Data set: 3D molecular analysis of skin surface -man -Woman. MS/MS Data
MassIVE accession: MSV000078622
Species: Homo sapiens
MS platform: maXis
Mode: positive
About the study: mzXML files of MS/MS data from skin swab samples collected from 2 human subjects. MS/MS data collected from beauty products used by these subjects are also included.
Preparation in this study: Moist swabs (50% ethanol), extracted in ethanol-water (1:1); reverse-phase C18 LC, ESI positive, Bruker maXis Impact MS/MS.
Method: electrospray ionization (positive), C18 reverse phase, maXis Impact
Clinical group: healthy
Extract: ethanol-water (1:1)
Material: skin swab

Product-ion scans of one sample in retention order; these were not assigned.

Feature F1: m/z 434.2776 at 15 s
353.0712|10000
348.9546|8276
378.4051|8276
200.0350|7931
191.0259|7818
267.9909|7241
358.0047|7241
246.0292|7128
388.4577|7010
389.4545|7010
404.0837|7010
143.8161|6897
410.0495|6552
266.9997|6439
391.9757|6439
365.9599|6320
147.1184|6207
301.9741|6207
345.0896|6207
389.0384|6094
392.0703|6094
212.9987|5975
317.1216|5975
373.9937|5975
414.8383|5975
351.0371|5862
203.0633|5749
256.9948|5749
267.0471|5749
346.9443|5749
282.9171|5630
285.9878|5630
402.4653|5630
416.8713|5630
233.9676|5517
297.9488|5517

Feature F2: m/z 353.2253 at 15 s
264.0663|10000
272.0535|6536
350.9700|5490
175.0473|5032
332.9775|4968
182.9262|3985
288.9737|3985
253.0164|3855
305.1220|3855
335.0140|3724
351.0670|3724
130.0112|3659
173.0385|3659
177.0163|3594
182.0258|3594
171.9827|3529
199.9421|3529
217.0281|3529
226.9745|3529
302.0501|3529
216.9372|3462
286.9843|3462
292.9960|3462
259.0468|3397
329.0567|3397
137.8749|3201
217.9760|3201
222.0313|3201
270.0176|3201
281.0125|3201
309.3492|3201
220.0462|3136
227.0285|3136
263.0527|3136

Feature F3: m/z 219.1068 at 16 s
200.0425|10000
191.0381|6442
209.0515|4239
98.9728|3518
217.0995|3263
177.0028|3221
142.0018|2542
153.0451|2542
182.0327|2500
155.0233|2416
171.9840|2416
125.9864|2373
158.9902|2373
206.0194|2331
152.0276|2289
158.0107|2289
168.0248|2203
174.1751|2203
176.0315|2161
175.0139|2034
186.9844|2034
192.0351|2034
143.0209|1992
146.9985|1992
161.0264|1992
104.9100|1950
159.9979|1950
192.0549|1906
201.0461|1906
209.0120|1865
190.0065|1822
104.1043|1780

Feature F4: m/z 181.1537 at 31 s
141.9561|10000
150.0559|5596
165.0553|4312
179.0613|4221
123.0438|4128
163.0166|3945
138.0688|3762
119.0789|3486
151.0447|3120

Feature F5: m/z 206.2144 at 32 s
169.0653|10000
143.0537|9801
109.0650|9402
145.9504|9402
170.0058|9402
188.1337|7802
157.0560|7397
162.1034|6401
170.9671|2600

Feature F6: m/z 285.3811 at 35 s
243.2364|10000
149.1311|9832
283.1232|9665
153.1282|9322
247.2376|7460
267.1472|7121
283.0606|7121
125.0941|6443
135.0460|6443
223.1373|6272
151.0057|6104
210.1001|6104
216.2037|5765
267.1245|4577
214.9328|1696

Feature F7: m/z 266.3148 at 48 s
125.1295|10000
130.0790|7871
254.1401|7871
202.7694|7705
97.0270|7539
188.0679|7378
128.9151|7212
205.1025|6724
218.9154|6724
249.2186|6558
135.1013|6392
177.0061|6230
193.0009|5576
207.0965|5410
219.0184|4590
205.9269|1639
214.0262|820

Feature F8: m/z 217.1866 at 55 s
130.9998|10000
183.9942|7947
176.9348|7534
193.0038|7397
198.9623|6031
164.1109|5756
185.0836|4794
119.8706|4111
156.9910|822

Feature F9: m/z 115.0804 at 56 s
113.0702|10000
110.9746|8793

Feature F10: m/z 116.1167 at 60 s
115.0755|10000

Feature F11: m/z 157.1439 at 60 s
155.1075|10000
112.0337|7824
117.9331|7682
141.9562|7534
97.0311|6813
136.0329|6665
141.0888|6520
97.0624|5940
155.0800|5940
155.0326|5071
126.9594|4781
104.0838|3912
116.9734|1304

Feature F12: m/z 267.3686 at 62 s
265.1477|10000
157.9876|9610
211.2006|8433
252.0291|8433
156.0204|8036
248.2525|8036
256.9335|7844
131.0000|7645
128.9809|7447
115.0766|7057
244.1530|7057
221.0142|6862
226.0151|6862
229.1250|6667
252.0923|6273
265.0720|6078
197.1619|4901
185.9783|4312
197.2206|3137

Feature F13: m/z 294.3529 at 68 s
160.1320|10000
183.0978|8764
161.1349|7410
253.1049|6791
135.0810|5925
237.2168|5925
142.1202|5803
102.0940|5185
277.2129|5185
279.2310|5185
227.9642|5063
141.1871|4323
275.0768|4075
201.1612|3951
277.0904|3087

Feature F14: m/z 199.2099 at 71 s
139.0744|10000
146.9935|10000
182.9937|8272
139.0366|8078
183.0972|8078
151.0354|7883
158.9624|7883
141.9328|7694
158.0205|7500
128.9495|5961
192.9796|5961

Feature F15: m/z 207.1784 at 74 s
188.0685|10000
118.0668|2471
147.0623|1779
146.0583|1709
187.9051|1525
186.0657|1362
76.8929|1155
198.0548|1155
159.9626|1132
205.1010|1108
170.0556|1063
160.0935|1016
189.0252|1016
119.0620|901
189.0781|901
132.0810|854
148.0619|854
159.0905|854
144.0746|786
97.9864|716

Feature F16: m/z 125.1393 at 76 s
110.0695|10000
105.9317|9189
110.9753|9189
106.0198|4865

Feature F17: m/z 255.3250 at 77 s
236.9325|10000
115.0302|9019
253.1100|9019
181.0864|8359
235.0037|7378
195.9158|6392
230.2811|6064
157.1191|5737
253.0833|5576
182.9926|5083
239.1522|4753
248.0718|4426
98.9857|4099

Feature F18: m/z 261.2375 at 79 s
132.0995|10000
205.9535|5569
244.1271|5569
223.0501|5226
166.9764|4887
244.9813|4887
203.1332|4774
220.0041|4774
198.0295|4657
202.9290|4657
224.0424|4657
220.9289|4431
198.1079|4091
227.1598|3865
242.0159|3865
171.1055|3635
245.0903|3296
259.1781|3181
157.9605|2387
219.1048|1250

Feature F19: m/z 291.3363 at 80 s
264.0930|10000
251.1050|9629
255.0843|9443
246.1101|8887
246.0445|8706
181.0807|8521
273.2100|8521
289.2043|8521
160.1279|8335
233.2068|8149
262.8850|7964
144.0984|7778
233.1127|7778
233.1522|7407
181.0566|7036
183.1053|7036
124.0041|6665
159.0101|6665
285.9648|6665
161.0567|6113
194.2007|5928
242.0438|1482

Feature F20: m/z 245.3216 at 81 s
183.0993|10000
183.1403|3896
164.9845|3118
243.2240|3052
181.0405|2467
226.1203|2467
227.0549|2467
229.1225|2402
178.0781|2078
213.0269|1753
217.0889|1753
140.1035|1688
243.0231|1559
183.9518|909

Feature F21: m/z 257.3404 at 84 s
255.1157|10000
158.9095|9185
172.1089|8979
187.1609|8571
195.1022|7757
250.1060|7143
127.1457|6942
166.9711|6328
216.0227|4693
201.1807|3471

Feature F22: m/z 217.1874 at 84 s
147.0535|10000
135.0831|9631
149.0073|9451
128.0132|9262
160.9831|8893
197.1200|8524
215.0900|8150
192.9986|7781
211.9068|7223
145.0144|6854
201.0085|6854
145.0671|6485
174.9897|6485
167.0198|6301
200.1376|6301
138.8463|6112
140.1531|6112
170.9932|4631
198.0515|3891
123.0815|2223
201.8387|2038

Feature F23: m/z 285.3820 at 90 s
243.2334|10000
115.0872|7109
265.0795|5776
207.1026|5557
121.0982|5332
151.0092|5332
131.0015|5225
113.0259|5112
218.0422|5112
113.0576|5000
151.0938|5000
163.1489|5000
170.0914|5000
215.2072|5000
135.1131|4888
268.9652|4888
225.0677|4778
239.1541|4666
139.1419|4556
196.9747|4556
117.0875|4443
182.9137|4443
223.0898|4221
225.1053|4221
253.2151|4221
105.0687|4111
112.9899|3889
223.1463|3889
267.2058|3889
267.1571|3777
225.2319|3667
282.9100|3667
239.0249|3445
269.8210|3223
228.9894|2888
244.9433|2888

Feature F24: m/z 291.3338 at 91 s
273.2146|10000
147.0414|9419
268.1174|8550
272.1533|7827
139.0433|6958
91.1069|6523
207.0596|6523
156.1024|6377
252.8954|6377
120.0952|6230
256.0125|6089
118.0369|5796
181.0855|5654
161.0537|5508
196.0068|5508
276.1961|5073
230.8934|4783
251.1232|4492
289.1325|4204
191.0325|3044
157.0461|1740
175.2002|870
285.0629|870

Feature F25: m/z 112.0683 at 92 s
112.0274|10000
110.9726|7734
111.0523|7549
112.0421|6982

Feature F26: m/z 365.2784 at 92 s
182.8920|10000
184.2346|9614
333.1339|8654
289.0782|7882
235.0573|7693
176.0281|7504
346.1892|6154
362.2360|1923
263.2165|1731

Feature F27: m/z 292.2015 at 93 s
160.1332|10000
139.0362|2900
160.0627|2900
206.1557|2849
252.9902|2642
255.9773|2487
277.1061|2487
290.2195|2435
155.0747|2228
182.0802|2228
219.0335|2228
273.2276|2124
138.9119|2073
107.0873|2020
238.9294|1865
271.0938|1554
218.0333|1348
290.1856|1295
181.0479|1243
140.0446|1140
158.9243|1140
144.8274|1088
217.0706|725

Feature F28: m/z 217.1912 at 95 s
91.0517|10000
154.9878|8912
170.9695|8480
215.1255|8261
173.0259|7392
215.2010|7173
140.9266|6961
183.0965|6742
197.1504|5654

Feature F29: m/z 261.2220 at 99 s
217.1495|10000
198.1099|8517
225.0672|7776
241.0592|7034
219.0155|6668
93.0696|3334
204.0010|2963
245.0861|2222

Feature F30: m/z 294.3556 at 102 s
160.1300|10000
139.0334|4131
237.0750|3262
224.8793|3188
124.1144|3115
208.0656|3115
143.9951|2827
99.0049|2681
277.0960|2681
224.0118|2463
180.9889|2391
121.0981|2319
